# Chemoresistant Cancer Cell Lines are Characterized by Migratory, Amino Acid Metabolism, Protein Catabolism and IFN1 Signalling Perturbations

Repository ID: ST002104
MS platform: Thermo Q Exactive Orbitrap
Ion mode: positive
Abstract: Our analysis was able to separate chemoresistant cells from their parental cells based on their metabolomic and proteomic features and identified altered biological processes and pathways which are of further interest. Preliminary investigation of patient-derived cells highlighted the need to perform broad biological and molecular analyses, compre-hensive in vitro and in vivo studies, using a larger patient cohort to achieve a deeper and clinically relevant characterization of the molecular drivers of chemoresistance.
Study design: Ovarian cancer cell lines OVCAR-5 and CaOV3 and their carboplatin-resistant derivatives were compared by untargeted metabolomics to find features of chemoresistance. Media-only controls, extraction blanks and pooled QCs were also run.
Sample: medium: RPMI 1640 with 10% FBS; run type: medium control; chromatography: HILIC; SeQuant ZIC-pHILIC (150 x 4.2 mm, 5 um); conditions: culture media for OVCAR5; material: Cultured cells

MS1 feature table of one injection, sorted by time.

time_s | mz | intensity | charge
864 | 132.038 | 2.4e6 | -
864 | 132.118 | 2.4e6 | -
864 | 413.288 | 7.5e5 | -
865 | 331.254 | 1.7e6 | -
865 | 114.066 | 2.1e6 | -
865 | 391.284 | 7.3e5 | -
865 | 343.306 | 5.2e5 | -
866 | 385.150 | 1.4e6 | -
866 | 131.312 | 1.3e6 | -
866 | 132.838 | 1.2e6 | -
866 | 132.847 | 1.2e6 | -
866 | 131.302 | 1.0e6 | -
868 | 263.124 | 6.1e5 | -
869 | 144.066 | 9.0e5 | -
870 | 130.063 | 1.1e6 | -
870 | 277.229 | 9.2e5 | -
870 | 129.076 | 8.4e5 | -
871 | 132.025 | 2.1e6 | -
871 | 120.049 | 1.2e6 | -
871 | 488.178 | 7.4e5 | -
871 | 392.105 | 6.7e5 | -
871 | 129.049 | 6.6e5 | -
871 | 176.078 | 5.3e5 | -
871 | 186.076 | 4.9e5 | -
872 | 132.046 | 3.3e6 | -
872 | 290.085 | 1.6e6 | -
872 | 162.076 | 1.4e6 | -
873 | 317.095 | 2.3e6 | -
873 | 217.999 | 2.0e6 | -
873 | 120.073 | 1.5e6 | -
873 | 219.997 | 8.3e5 | -
873 | 194.085 | 7.6e5 | -
873 | 373.067 | 7.0e5 | -
873 | 149.024 | 6.0e5 | -
873 | 156.054 | 5.0e5 | -
874 | 181.033 | 6.8e5 | -
874 | 269.062 | 5.5e5 | -
874 | 300.204 | 4.8e5 | -
875 | 196.064 | 2.6e6 | -
875 | 159.051 | 1.1e6 | -
875 | 223.014 | 1.0e6 | -
875 | 156.102 | 7.9e5 | -
875 | 331.755 | 6.6e5 | -
875 | 244.202 | 6.2e5 | -
875 | 391.102 | 2.9e6 | -
875 | 300.129 | 2.3e6 | -
875 | 165.088 | 1.5e6 | -
875 | 384.117 | 1.1e6 | 1
875 | 260.074 | 1.0e6 | -
875 | 349.766 | 6.1e5 | -
875 | 331.153 | 6.0e5 | -
875 | 229.129 | 5.3e5 | -
875 | 462.350 | 5.2e5 | -
876 | 244.079 | 3.3e6 | -
876 | 276.728 | 2.0e6 | -
876 | 120.075 | 1.9e6 | -
876 | 157.074 | 1.2e6 | -
876 | 212.116 | 9.9e5 | -
876 | 107.065 | 9.2e5 | -
876 | 120.099 | 8.3e5 | -
876 | 257.150 | 6.1e5 | -
877 | 229.118 | 2.2e6 | -
877 | 238.092 | 1.7e6 | -
877 | 121.063 | 1.1e6 | -
877 | 212.061 | 6.2e5 | -
877 | 161.092 | 5.7e5 | -
878 | 114.091 | 6.4e5 | -
879 | 212.079 | 1.1e6 | -
880 | 127.039 | 1.2e6 | -
880 | 308.091 | 9.0e5 | -
880 | 274.125 | 6.1e5 | -
880 | 160.108 | 5.5e5 | -
881 | 212.087 | 2.6e6 | -
881 | 219.048 | 1.2e6 | -
881 | 212.074 | 1.2e6 | -
881 | 215.094 | 7.2e5 | -
881 | 88.076 | 4.7e5 | -
882 | 184.073 | 2.7e6 | -
882 | 145.050 | 2.0e6 | -
882 | 185.154 | 7.1e5 | -
882 | 158.081 | 6.3e5 | -
882 | 340.217 | 5.4e5 | -
883 | 212.128 | 8.2e5 | -
883 | 195.122 | 5.4e5 | -
884 | 163.060 | 1.0e6 | -
884 | 400.244 | 5.8e5 | -
886 | 147.126 | 7.1e5 | -
886 | 175.072 | 1.9e6 | -
887 | 190.119 | 2.5e6 | -
887 | 154.100 | 1.7e6 | -
887 | 170.043 | 8.3e5 | -
887 | 229.181 | 5.9e5 | -
887 | 97.029 | 5.2e5 | -
888 | 607.060 | 9.3e5 | -
888 | 177.123 | 8.5e5 | -
888 | 336.053 | 7.5e5 | -
888 | 1196.082 | 6.6e5 | -
888 | 553.059 | 6.2e5 | -
889 | 554.058 | 7.0e5 | -
890 | 714.066 | 1.9e6 | -
890 | 716.064 | 1.5e6 | -
890 | 104.107 | 5.1e5 | -
891 | 448.051 | 1.2e6 | -
891 | 375.066 | 9.2e5 | -
891 | 713.002 | 7.6e5 | -
892 | 373.068 | 1.8e6 | -
892 | 710.070 | 1.1e6 | -
892 | 413.167 | 9.4e5 | -
892 | 1194.087 | 7.9e5 | -
892 | 1192.087 | 5.9e5 | -
893 | 261.023 | 2.9e6 | -
893 | 605.063 | 9.0e5 | -
893 | 393.051 | 7.0e5 | -
893 | 285.047 | 6.0e5 | -
894 | 208.998 | 9.7e5 | -
894 | 303.068 | 7.3e5 | -
895 | 147.048 | 2.9e6 | -
896 | 252.023 | 1.9e6 | -
896 | 217.999 | 1.2e6 | -
896 | 85.052 | 1.4e6 | -
896 | 191.066 | 1.3e6 | -
896 | 85.028 | 1.1e6 | -
898 | 130.087 | 2.7e6 | -
898 | 152.031 | 1.0e6 | -
899 | 294.149 | 1.3e6 | -
899 | 101.068 | 1.0e6 | -
902 | 130.013 | 2.9e6 | -
902 | 129.303 | 1.2e6 | -
903 | 172.080 | 1.2e6 | -
903 | 349.265 | 9.8e5 | -
903 | 92.058 | 9.4e5 | -
904 | 130.090 | 3.3e6 | -
904 | 212.085 | 1.2e6 | -
905 | 85.048 | 2.2e6 | -
905 | 151.047 | 1.6e6 | -
905 | 212.106 | 1.2e6 | -
906 | 130.010 | 2.7e6 | -
906 | 136.064 | 2.3e6 | -
906 | 146.177 | 1.9e6 | -
906 | 112.040 | 1.5e6 | -
906 | 448.050 | 1.6e6 | -
907 | 191.040 | 1.5e6 | -
908 | 331.254 | 1.1e6 | -
909 | 162.076 | 1.4e6 | -
909 | 373.068 | 1.2e6 | -
909 | 116.070 | 6.1e5 | -
910 | 203.114 | 8.8e5 | -
910 | 112.087 | 6.9e5 | -
911 | 130.070 | 2.2e6 | -
911 | 127.039 | 7.3e5 | -
912 | 266.220 | 2.0e6 | -
912 | 244.202 | 1.8e6 | -
912 | 199.101 | 1.3e6 | -
913 | 720.015 | 7.9e5 | -
913 | 185.154 | 7.0e5 | -
913 | 656.068 | 5.9e5 | -
914 | 145.050 | 1.1e6 | -
914 | 249.185 | 4.8e5 | -
915 | 106.086 | 9.3e5 | -
915 | 114.091 | 5.1e5 | -
915 | 209.165 | 5.1e5 | -
915 | 343.307 | 4.8e5 | -
916 | 399.328 | 1.1e6 | -
916 | 199.128 | 9.8e5 | -
916 | 266.555 | 7.1e5 | -
917 | 178.009 | 1.1e6 | -
917 | 122.081 | 9.0e5 | -
917 | 162.112 | 8.6e5 | -
917 | 148.133 | 4.9e5 | -
918 | 102.128 | 1.1e6 | -
918 | 178.123 | 7.6e5 | -
918 | 141.114 | 5.9e5 | -
919 | 156.027 | 2.2e6 | -
919 | 289.035 | 1.9e6 | 1
920 | 194.103 | 1.2e6 | -
920 | 157.061 | 5.2e5 | -
920 | 158.154 | 5.2e5 | -
920 | 387.249 | 4.9e5 | -
921 | 87.055 | 1.7e6 | -
921 | 236.009 | 1.1e6 | -
921 | 177.025 | 6.0e5 | -
921 | 299.257 | 5.5e5 | -
922 | 139.068 | 2.5e6 | -
922 | 113.107 | 9.5e5 | -
922 | 213.124 | 6.6e5 | -
923 | 319.272 | 3.2e6 | 2
923 | 133.050 | 6.9e5 | -
923 | 130.123 | 6.3e5 | -
924 | 292.249 | 2.6e6 | 2
924 | 265.112 | 1.8e6 | -
924 | 445.055 | 5.0e5 | -
924 | 205.082 | 4.9e5 | -
925 | 90.092 | 1.9e6 | -
925 | 495.062 | 7.4e5 | -
925 | 339.049 | 6.5e5 | -
926 | 446.053 | 2.8e6 | 1
926 | 499.056 | 2.7e6 | -
926 | 721.055 | 2.6e6 | -
926 | 716.068 | 2.4e6 | -
926 | 550.062 | 1.4e6 | -
926 | 877.068 | 9.2e5 | -
926 | 1114.584 | 6.1e5 | -
926 | 662.061 | 6.0e5 | -
927 | 1190.098 | 2.5e6 | 1
927 | 553.059 | 2.0e6 | -
927 | 872.075 | 2.0e6 | -
927 | 1188.100 | 1.3e6 | -
927 | 285.047 | 1.1e6 | -
927 | 658.067 | 9.1e5 | -
927 | 342.044 | 8.3e5 | -
927 | 419.552 | 7.1e5 | -
927 | 395.047 | 5.5e5 | -
927 | 604.065 | 5.4e5 | -
927 | 88.076 | 5.1e5 | -
927 | 819.073 | 4.9e5 | -
927 | 338.050 | 2.5e6 | -
927 | 501.053 | 2.2e6 | -
927 | 444.056 | 2.2e6 | -
927 | 340.047 | 2.1e6 | -
927 | 551.062 | 1.4e6 | -
927 | 336.053 | 1.2e6 | -
927 | 393.050 | 1.0e6 | -
927 | 608.059 | 7.7e5 | -
927 | 603.065 | 7.1e5 | -
927 | 450.047 | 6.2e5 | -
928 | 873.074 | 2.0e6 | -
928 | 871.077 | 1.2e6 | -
928 | 660.063 | 8.1e5 | -
928 | 164.128 | 6.3e5 | -
928 | 287.044 | 6.1e5 | -
928 | 1115.584 | 5.5e5 | -
928 | 870.078 | 5.2e5 | -
928 | 878.066 | 5.1e5 | 1
928 | 821.070 | 4.9e5 | -
929 | 554.056 | 2.0e6 | 1
929 | 874.073 | 1.9e6 | -
929 | 710.071 | 1.7e6 | -
929 | 177.044 | 1.3e6 | -
929 | 179.041 | 1.2e6 | -
929 | 503.051 | 1.1e6 | -
929 | 1202.079 | 1.0e6 | -
929 | 1186.102 | 4.7e5 | -
930 | 391.052 | 1.0e6 | -
931 | 497.059 | 2.2e6 | -
931 | 875.071 | 1.8e6 | 1
931 | 442.059 | 8.3e5 | 1
931 | 1197.083 | 8.3e5 | -
931 | 283.050 | 6.6e5 | -
931 | 1113.586 | 4.9e5 | -
932 | 552.060 | 2.3e6 | -
932 | 605.062 | 1.6e6 | 1
932 | 609.056 | 9.4e5 | -
932 | 723.051 | 6.5e5 | -
933 | 718.061 | 8.7e5 | -
933 | 418.554 | 4.9e5 | -
937 | 718.017 | 8.2e5 | -
937 | 720.016 | 6.4e5 | -
938 | 126.022 | 2.1e6 | -
938 | 148.061 | 1.9e6 | -
938 | 198.097 | 1.9e6 | -
938 | 287.110 | 1.2e6 | -
938 | 180.087 | 7.1e5 | -
938 | 185.154 | 6.6e5 | -
938 | 116.034 | 4.9e5 | -
939 | 276.728 | 1.9e6 | -
939 | 164.092 | 1.3e6 | -
939 | 134.056 | 1.0e6 | -
939 | 171.076 | 4.9e5 | -
940 | 132.066 | 2.3e6 | -
940 | 235.093 | 1.2e6 | -
940 | 169.986 | 6.6e5 | -
940 | 148.074 | 5.5e5 | -
941 | 259.025 | 3.0e6 | -
941 | 178.086 | 1.8e6 | -
941 | 120.066 | 1.5e6 | -
941 | 261.023 | 1.3e6 | -
941 | 241.130 | 8.3e5 | -
941 | 177.100 | 8.2e5 | -
941 | 128.071 | 6.7e5 | -
941 | 217.999 | 6.5e5 | -
941 | 148.004 | 6.2e5 | -
941 | 318.129 | 5.4e5 | -
942 | 112.087 | 1.8e6 | -
942 | 300.204 | 6.4e5 | -
942 | 271.140 | 4.8e5 | -
943 | 180.951 | 5.5e5 | -
944 | 155.043 | 2.6e6 | -
944 | 169.058 | 2.0e6 | -
944 | 113.071 | 1.6e6 | -
944 | 157.074 | 1.5e6 | -
944 | 165.088 | 1.4e6 | -
944 | 116.071 | 1.0e6 | -
944 | 156.090 | 9.2e5 | -
944 | 257.150 | 8.0e5 | -
944 | 701.493 | 7.4e5 | -
944 | 214.059 | 6.8e5 | -
944 | 212.116 | 6.6e5 | -
944 | 326.127 | 5.3e5 | -
944 | 375.239 | 4.7e5 | -
945 | 176.067 | 1.2e6 | -
945 | 212.079 | 5.9e5 | -
946 | 144.970 | 1.2e6 | -
946 | 182.948 | 5.8e5 | -
947 | 144.963 | 1.2e6 | -
947 | 199.089 | 1.0e6 | -
947 | 156.055 | 8.3e5 | -
947 | 156.094 | 6.2e5 | -
947 | 106.037 | 6.2e5 | -
947 | 395.215 | 4.8e5 | -
948 | 88.039 | 2.4e6 | -
948 | 104.071 | 1.1e6 | -
948 | 106.042 | 7.4e5 | -
948 | 232.191 | 5.7e5 | -
948 | 323.181 | 4.8e5 | -
948 | 365.105 | 3.0e6 | 1
948 | 697.539 | 8.1e5 | -
948 | 233.075 | 6.8e5 | -
948 | 472.377 | 4.7e5 | -
949 | 110.057 | 2.4e6 | -
949 | 128.032 | 2.2e6 | -
949 | 351.250 | 2.2e6 | 2
949 | 475.326 | 1.9e6 | 1
949 | 349.265 | 1.2e6 | -
949 | 95.061 | 1.0e6 | -
949 | 130.086 | 4.8e5 | -
950 | 148.097 | 1.4e6 | -
950 | 227.677 | 1.0e6 | -
950 | 149.023 | 8.9e5 | -
950 | 317.137 | 5.3e5 | -
951 | 156.066 | 8.2e5 | -
951 | 361.101 | 6.9e5 | -
951 | 600.404 | 6.4e5 | -
951 | 106.063 | 5.9e5 | -
951 | 212.116 | 5.4e5 | -
951 | 145.030 | 4.8e5 | -
952 | 404.063 | 1.1e6 | -
952 | 164.982 | 9.6e5 | -
952 | 156.090 | 7.8e5 | -
952 | 156.059 | 4.7e5 | -
953 | 250.051 | 1.2e6 | -
953 | 405.190 | 8.4e5 | -
954 | 277.038 | 2.0e6 | -
954 | 178.059 | 1.7e6 | -
954 | 146.165 | 1.3e6 | -
954 | 125.954 | 5.8e5 | -
957 | 121.958 | 1.2e6 | -
957 | 128.954 | 9.7e5 | -
957 | 202.069 | 9.4e5 | -
957 | 340.302 | 6.8e5 | -
957 | 400.244 | 6.7e5 | -
957 | 160.181 | 6.2e5 | -
957 | 273.923 | 4.7e5 | -
958 | 162.985 | 1.4e6 | -
958 | 176.092 | 1.4e6 | -
958 | 123.955 | 7.1e5 | -
958 | 950.930 | 6.7e5 | -
958 | 275.920 | 6.2e5 | -
958 | 166.980 | 6.0e5 | -
958 | 142.948 | 1.7e6 | -
958 | 262.103 | 8.4e5 | -
959 | 144.934 | 7.7e5 | -
959 | 242.881 | 7.2e5 | -
959 | 244.878 | 6.3e5 | -
959 | 413.288 | 5.2e5 | -
960 | 144.973 | 2.1e6 | -
960 | 360.150 | 7.7e5 | -
961 | 438.843 | 8.0e5 | -
961 | 242.951 | 5.6e5 | -
962 | 144.963 | 2.1e6 | -
962 | 146.960 | 9.8e5 | -
962 | 146.996 | 7.0e5 | -
963 | 98.984 | 2.7e6 | -
963 | 617.822 | 6.3e5 | -
963 | 340.928 | 5.5e5 | -
964 | 618.072 | 5.9e5 | -
965 | 145.029 | 1.0e6 | -
965 | 1095.779 | 6.8e5 | -
965 | 504.709 | 6.4e5 | -
965 | 458.825 | 5.8e5 | -
965 | 147.028 | 4.7e5 | -
966 | 411.780 | 2.2e6 | -
966 | 454.828 | 1.3e6 | -
966 | 899.824 | 1.2e6 | -
966 | 417.775 | 9.8e5 | -
966 | 531.864 | 8.0e5 | -
966 | 629.841 | 7.8e5 | -
966 | 710.222 | 6.5e5 | -
966 | 502.711 | 6.3e5 | -
967 | 116.011 | 3.1e6 | -
967 | 409.941 | 2.9e6 | -
967 | 605.895 | 2.5e6 | -
967 | 397.878 | 1.8e6 | -
967 | 703.872 | 1.6e6 | -
967 | 294.938 | 1.5e6 | -
967 | 144.959 | 1.5e6 | -
967 | 490.892 | 1.2e6 | -
967 | 414.897 | 1.1e6 | -
967 | 588.869 | 1.0e6 | -
967 | 997.801 | 9.4e5 | -
967 | 618.199 | 8.0e5 | -
